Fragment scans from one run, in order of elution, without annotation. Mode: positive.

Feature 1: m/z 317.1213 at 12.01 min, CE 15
m/z (Th),int (%)
110.099,52.3
112.895,43.2
134.100,81.8
150.948,58.7
182.969,70.5
195.080,65.9
248.950,68.2
252.129,40.9
261.140,77.3
262.183,100.0
276.072,54.6
280.743,47.8
287.777,43.2
297.988,75.0
300.139,52.3
300.229,43.2
302.244,63.7

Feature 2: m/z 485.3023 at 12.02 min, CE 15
m/z (Th),int (%)
222.043,53.8
224.035,82.0
226.954,59.0
282.040,69.2
294.102,38.4
311.294,38.4
321.007,100.0
329.227,41.0
349.860,79.5
427.358,46.1
429.297,59.0
432.113,35.9
444.150,59.0

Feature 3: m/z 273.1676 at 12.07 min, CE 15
m/z (Th),int (%)
105.069,40.0
118.065,100.0
120.083,53.5
132.079,76.0
134.097,52.0
148.109,38.0
160.086,38.0
178.078,68.0
189.116,62.0
194.119,48.0
199.886,30.0
204.079,33.3
206.076,82.0
209.114,56.0
213.113,44.0
232.223,72.0
244.083,42.0
257.174,34.0
273.165,28.0

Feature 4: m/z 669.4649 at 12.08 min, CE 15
m/z (Th),int (%)
145.963,6.4
158.967,8.1
215.073,6.2
255.978,5.1
270.922,5.9
318.303,5.1
338.803,7.3
354.980,5.9
356.200,9.3
371.212,4.8
398.783,5.3
398.832,7.0
398.917,4.8
403.121,5.6
416.125,10.4
447.214,4.8
488.176,3.9
500.478,4.2
528.706,4.8
530.841,5.9
564.471,6.5
592.428,6.5
639.375,10.7
653.129,5.1
665.774,14.0
669.468,100.0

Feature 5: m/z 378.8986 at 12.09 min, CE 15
m/z (Th),int (%)
104.994,100.0
126.975,60.5
159.120,39.5
184.983,39.5
213.012,47.4
227.069,47.4
245.078,60.5
253.181,71.0
265.953,36.8
291.200,57.9

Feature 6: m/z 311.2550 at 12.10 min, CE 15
m/z (Th),int (%)
132.070,39.3
132.094,34.9
148.033,34.9
186.116,100.0
212.018,34.9
214.116,60.4
217.197,76.8
231.189,39.5
250.033,67.4
250.151,51.2
281.044,48.8

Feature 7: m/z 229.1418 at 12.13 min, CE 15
m/z (Th),int (%)
106.066,17.9
116.063,37.2
118.070,24.4
124.153,21.8
134.075,37.2
145.067,48.7
145.080,23.1
148.087,17.9
157.069,23.1
158.887,19.2
182.084,24.4
183.104,24.4
188.995,23.1
189.031,24.4
213.167,20.5
229.142,100.0

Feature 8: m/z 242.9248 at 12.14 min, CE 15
m/z (Th),int (%)
123.095,40.0
124.138,26.7
145.077,24.0
148.090,100.0
150.092,25.3
187.107,24.0
220.190,42.7
229.126,30.7
230.113,25.0

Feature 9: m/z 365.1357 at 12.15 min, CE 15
m/z (Th),int (%)
115.053,49.0
132.080,76.9
162.999,54.5
186.152,44.5
186.907,23.8
186.912,100.0
197.072,66.9
202.058,37.2
203.092,39.7
218.047,47.1
228.125,59.5
255.142,62.0
271.213,57.0
291.781,37.2
303.790,39.7
309.086,37.2
339.198,34.7
344.713,91.7
365.133,49.6

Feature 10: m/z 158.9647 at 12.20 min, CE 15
m/z (Th),int (%)
104.017,59.5
105.045,59.5
122.078,51.4
128.061,100.0
142.063,62.2
143.071,37.9
143.077,64.0
157.072,62.2

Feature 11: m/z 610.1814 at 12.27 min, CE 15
m/z (Th),int (%)
135.003,4.5
147.065,34.3
148.067,5.8
149.048,15.0
207.033,9.0
209.030,5.8
221.086,62.6
222.088,17.7
223.083,5.9
227.751,5.0
265.023,11.7
266.999,100.0
267.999,23.1
268.991,4.6
268.995,10.7
269.006,6.7
281.051,39.2
282.051,19.8
327.965,4.8
342.019,4.9
355.064,44.9
355.072,65.6
356.064,20.2
357.070,23.8
383.973,5.8
400.984,20.2
401.982,11.0
402.981,12.4
416.031,8.8
438.225,5.4
440.102,6.4
448.930,5.3
456.174,5.5
509.015,5.4
575.378,7.4
610.179,7.7

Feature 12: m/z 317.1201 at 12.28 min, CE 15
m/z (Th),int (%)
135.091,33.3
145.008,14.3
159.118,13.3
166.097,20.0
187.089,24.8
195.099,21.9
205.081,13.3
244.203,20.0
245.135,13.3
249.030,20.9
257.225,18.1
258.150,27.6
262.139,20.9
277.075,20.9
303.175,16.2
317.124,100.0

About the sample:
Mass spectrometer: Waters SYNAPT G2-S
